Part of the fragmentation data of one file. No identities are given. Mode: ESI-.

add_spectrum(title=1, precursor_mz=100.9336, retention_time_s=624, ions=[
    (99.9258,1),
    (100.9337,100)
])

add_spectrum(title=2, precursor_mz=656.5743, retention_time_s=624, ions=[
    (67.8879,95),
    (112.9363,100),
    (116.1527,93),
    (119.9347,90),
    (125.8624,87),
    (162.1066,84),
    (483.9869,91),
    (495.4856,89),
    (553.4068,86)
])

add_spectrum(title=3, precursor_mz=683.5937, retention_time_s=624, ions=[
    (117.9922,81),
    (297.8083,79),
    (367.8723,92),
    (372.1135,100)
])

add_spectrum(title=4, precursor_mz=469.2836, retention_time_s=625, ions=[
    (87.1066,3),
    (96.9602,9),
    (183.9816,3),
    (188.2149,3),
    (469.2841,100)
])

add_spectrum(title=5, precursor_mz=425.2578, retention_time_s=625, ions=[
    (78.0752,2),
    (88.0024,2),
    (91.8645,2),
    (96.9604,3),
    (101.0037,2),
    (120.8393,2),
    (123.9076,2),
    (133.8804,2),
    (150.1212,2),
    (361.1449,2),
    (403.1451,2),
    (425.2581,100)
])

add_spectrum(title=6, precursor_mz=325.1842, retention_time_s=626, ions=[
    (183.0120,1),
    (325.1841,100)
])

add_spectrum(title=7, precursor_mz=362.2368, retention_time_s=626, ions=[
    (63.9185,2),
    (93.0343,2),
    (127.9997,2),
    (168.8617,2),
    (233.0338,2),
    (319.1896,2),
    (362.2374,100)
])

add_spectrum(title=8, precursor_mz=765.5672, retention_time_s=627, ions=[
    (168.0430,5),
    (224.0693,2),
    (253.2169,3),
    (277.2166,3),
    (279.2328,100),
    (281.2489,4),
    (303.2328,2),
    (305.2487,5),
    (504.3095,2),
    (716.5787,7)
])

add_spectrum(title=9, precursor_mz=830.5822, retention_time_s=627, ions=[
    (61.9884,13),
    (79.9857,7),
    (193.2417,7),
    (219.1649,6),
    (303.2331,100),
    (377.8266,7),
    (494.3622,19),
    (539.9357,7),
    (636.1722,7),
    (780.5881,43)
])

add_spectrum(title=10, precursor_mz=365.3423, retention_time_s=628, ions=[
    (365.3425,100)
])

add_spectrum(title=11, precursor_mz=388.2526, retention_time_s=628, ions=[
    (59.0197,1),
    (63.8856,2),
    (84.0442,1),
    (186.9660,1),
    (226.2120,1),
    (240.8851,1),
    (248.2306,1),
    (354.1916,1),
    (388.2530,100)
])

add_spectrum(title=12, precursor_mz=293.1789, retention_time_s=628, ions=[
    (78.9591,46),
    (96.9601,7),
    (220.1474,1),
    (221.1547,5),
    (236.1055,6),
    (293.1775,100)
])

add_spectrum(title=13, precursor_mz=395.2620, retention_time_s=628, ions=[
    (78.9583,3),
    (86.9388,2),
    (116.9439,3),
    (132.8337,3),
    (380.3206,2),
    (395.2637,100)
])

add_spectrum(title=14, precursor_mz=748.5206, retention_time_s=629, ions=[
    (78.9590,13),
    (125.8595,10),
    (158.8285,12),
    (179.0730,11),
    (182.0377,11),
    (283.2427,37),
    (327.2330,100),
    (402.0613,13),
    (424.4878,10),
    (438.2981,29),
    (748.5287,73)
])

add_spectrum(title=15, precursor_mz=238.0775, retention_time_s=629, ions=[
    (96.9602,22),
    (238.0778,100)
])

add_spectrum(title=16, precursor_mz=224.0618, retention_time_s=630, ions=[
    (96.9602,23),
    (224.0620,100)
])

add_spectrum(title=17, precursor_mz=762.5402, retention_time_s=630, ions=[
    (61.9883,100),
    (78.9591,2),
    (168.0433,6),
    (685.5276,17),
    (762.5410,10)
])

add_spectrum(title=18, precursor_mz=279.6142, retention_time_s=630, ions=[
    (55.9936,5),
    (78.0051,5),
    (81.0635,5),
    (86.0811,5),
    (96.9601,100),
    (156.1093,5)
])

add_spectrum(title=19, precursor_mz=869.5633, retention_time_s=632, ions=[
    (61.9884,100),
    (120.0156,3),
    (138.0675,2),
    (142.9467,3),
    (146.0310,3),
    (180.8724,4),
    (197.9104,2),
    (303.2329,6),
    (530.2371,2),
    (795.6371,4),
    (869.5527,6)
])

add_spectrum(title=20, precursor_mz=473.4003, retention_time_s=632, ions=[
    (187.8406,1),
    (198.8376,1),
    (229.1897,1),
    (292.8556,1),
    (345.2898,1),
    (473.4001,100)
])

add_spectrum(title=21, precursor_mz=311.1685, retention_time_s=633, ions=[
    (183.0121,1),
    (311.1688,100)
])

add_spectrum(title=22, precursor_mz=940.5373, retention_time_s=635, ions=[
    (73.8798,10),
    (82.9831,10),
    (86.9874,9),
    (100.9336,100),
    (158.9755,77),
    (235.1208,11),
    (611.3278,10),
    (877.7485,10)
])

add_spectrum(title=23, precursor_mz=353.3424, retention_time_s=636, ions=[
    (353.3425,100)
])

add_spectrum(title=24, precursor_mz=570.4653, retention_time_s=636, ions=[
    (77.0489,90),
    (157.1887,94),
    (239.8785,98),
    (326.0023,94),
    (428.2938,100)
])

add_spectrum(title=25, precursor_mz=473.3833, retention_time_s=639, ions=[
    (73.9542,4),
    (116.9185,4),
    (168.0156,4),
    (168.0915,5),
    (219.0876,10),
    (310.7726,4),
    (311.2028,12),
    (323.2007,6),
    (332.1207,5),
    (387.2757,14),
    (457.3533,16),
    (473.3866,100)
])

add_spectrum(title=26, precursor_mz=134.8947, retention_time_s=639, ions=[
    (99.9258,1),
    (134.8946,100)
])

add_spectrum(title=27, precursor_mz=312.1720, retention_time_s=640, ions=[
    (71.2274,65),
    (91.0221,90),
    (92.1650,71),
    (93.4108,74),
    (109.3646,61),
    (109.9422,100),
    (147.9707,64),
    (245.5032,76),
    (247.4327,65)
])

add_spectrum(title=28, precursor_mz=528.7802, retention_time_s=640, ions=[
    (71.8802,6),
    (86.0860,6),
    (96.9604,18),
    (110.9759,65),
    (116.9726,12),
    (118.9698,27),
    (137.9995,100),
    (165.8873,6),
    (167.9193,7),
    (179.0388,8),
    (198.9765,6),
    (241.0118,6),
    (255.2337,24),
    (282.9520,15),
    (282.9785,8),
    (303.2328,30),
    (375.0173,5),
    (375.2783,7),
    (385.6685,8),
    (391.2269,7),
    (471.1133,35),
    (513.1330,6),
    (528.7816,53)
])

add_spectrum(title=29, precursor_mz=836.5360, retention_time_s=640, ions=[
    (51.9195,14),
    (71.0329,13),
    (72.0203,16),
    (78.9592,18),
    (82.9619,14),
    (102.0332,14),
    (241.0124,52),
    (255.2328,71),
    (281.2484,36),
    (282.2516,41),
    (283.2646,26),
    (376.1397,14),
    (433.2430,16),
    (836.5349,100)
])

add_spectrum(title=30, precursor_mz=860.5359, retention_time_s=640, ions=[
    (78.9591,35),
    (116.0416,20),
    (152.9959,43),
    (168.0455,21),
    (170.9777,19),
    (241.0124,100),
    (242.2899,24),
    (256.2365,28),
    (279.2335,74),
    (280.2364,40),
    (281.2487,76),
    (282.2526,31),
    (860.5344,88)
])

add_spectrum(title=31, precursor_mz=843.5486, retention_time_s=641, ions=[
    (61.9884,100),
    (255.2328,5),
    (303.2331,7),
    (304.2370,4),
    (793.5578,2)
])

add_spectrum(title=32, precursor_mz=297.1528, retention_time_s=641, ions=[
    (183.0119,2),
    (297.1531,100)
])

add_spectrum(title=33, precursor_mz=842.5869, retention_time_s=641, ions=[
    (51.0368,6),
    (59.0139,8),
    (61.9884,100),
    (119.9470,7),
    (141.0169,7),
    (168.0435,11),
    (184.2222,8),
    (255.2330,15),
    (280.8754,7),
    (281.2477,7),
    (303.2334,24),
    (304.2360,21),
    (769.5471,16),
    (793.5555,14)
])

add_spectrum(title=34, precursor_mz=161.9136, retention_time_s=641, ions=[
    (102.9321,2),
    (103.9382,2),
    (115.9208,100),
    (161.9137,78)
])

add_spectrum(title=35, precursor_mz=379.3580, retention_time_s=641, ions=[
    (70.8994,4),
    (78.9680,4),
    (96.9602,9),
    (319.9003,3),
    (355.0044,3),
    (358.9925,3),
    (379.3584,100)
])

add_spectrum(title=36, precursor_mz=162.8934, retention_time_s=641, ions=[
    (116.9210,8),
    (118.9927,7),
    (145.8908,1),
    (162.8938,100)
])

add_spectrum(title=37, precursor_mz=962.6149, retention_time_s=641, ions=[
    (71.9013,2),
    (96.9600,10),
    (122.1099,2),
    (129.0856,2),
    (133.8659,2),
    (181.0540,100),
    (338.0585,2),
    (351.8627,3),
    (845.6699,2),
    (848.2680,3)
])

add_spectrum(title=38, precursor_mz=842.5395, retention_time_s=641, ions=[
    (61.9884,100),
    (255.2333,4),
    (281.2484,3),
    (282.2526,2),
    (303.2329,8),
    (304.2361,5),
    (329.2491,3),
    (330.2526,3),
    (793.5563,12)
])

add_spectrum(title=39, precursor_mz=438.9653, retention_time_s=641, ions=[
    (51.0461,17),
    (64.0660,16),
    (92.9282,37),
    (101.0535,19),
    (166.1378,16),
    (298.9871,100),
    (303.2343,20),
    (330.9788,21),
    (398.6642,21)
])

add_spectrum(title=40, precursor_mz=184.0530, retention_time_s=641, ions=[
    (59.8985,2),
    (98.9560,63),
    (113.9890,2),
    (125.8276,1),
    (166.9863,3),
    (180.9237,1),
    (184.0531,100)
])

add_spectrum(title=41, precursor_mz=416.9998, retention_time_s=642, ions=[
    (51.0124,18),
    (228.9891,23),
    (248.9958,34),
    (277.7127,20),
    (281.2481,100),
    (293.0033,21),
    (326.0312,18),
    (376.9841,20),
    (377.4398,17)
])

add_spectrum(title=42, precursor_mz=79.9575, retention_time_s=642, ions=[
    (79.9574,100)
])

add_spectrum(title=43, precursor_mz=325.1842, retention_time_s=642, ions=[
    (183.0121,2),
    (325.1843,100)
])

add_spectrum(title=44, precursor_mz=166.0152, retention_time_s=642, ions=[
    (79.9575,12),
    (83.0253,3),
    (84.0285,3),
    (90.0099,9),
    (136.0170,4),
    (150.0092,3),
    (166.0157,100)
])

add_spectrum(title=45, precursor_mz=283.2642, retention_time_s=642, ions=[
    (283.2643,100)
])

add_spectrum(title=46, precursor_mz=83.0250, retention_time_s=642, ions=[
    (68.0016,1),
    (83.0251,100)
])

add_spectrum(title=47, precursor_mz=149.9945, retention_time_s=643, ions=[
    (97.9884,2),
    (106.0048,44),
    (121.9997,6),
    (149.9946,100)
])

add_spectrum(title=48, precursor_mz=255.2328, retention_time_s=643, ions=[
    (184.0014,1),
    (255.2329,100)
])

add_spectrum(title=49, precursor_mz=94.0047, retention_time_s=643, ions=[
    (62.4854,9),
    (62.5209,8),
    (74.4595,8),
    (92.0270,8),
    (94.0048,100)
])

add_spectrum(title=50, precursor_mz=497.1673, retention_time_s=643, ions=[
    (53.9520,2),
    (80.0303,2),
    (85.9301,2),
    (86.9077,2),
    (151.8949,2),
    (171.9839,15),
    (172.9913,4),
    (209.9719,2),
    (417.2112,6),
    (438.1742,2),
    (497.1675,100)
])

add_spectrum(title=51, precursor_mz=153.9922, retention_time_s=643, ions=[
    (79.9574,3),
    (82.0299,2),
    (85.0044,5),
    (88.0004,30),
    (119.8354,1),
    (122.9666,1),
    (127.0262,18),
    (128.8280,1),
    (145.0243,1),
    (145.0650,1),
    (153.9922,100)
])
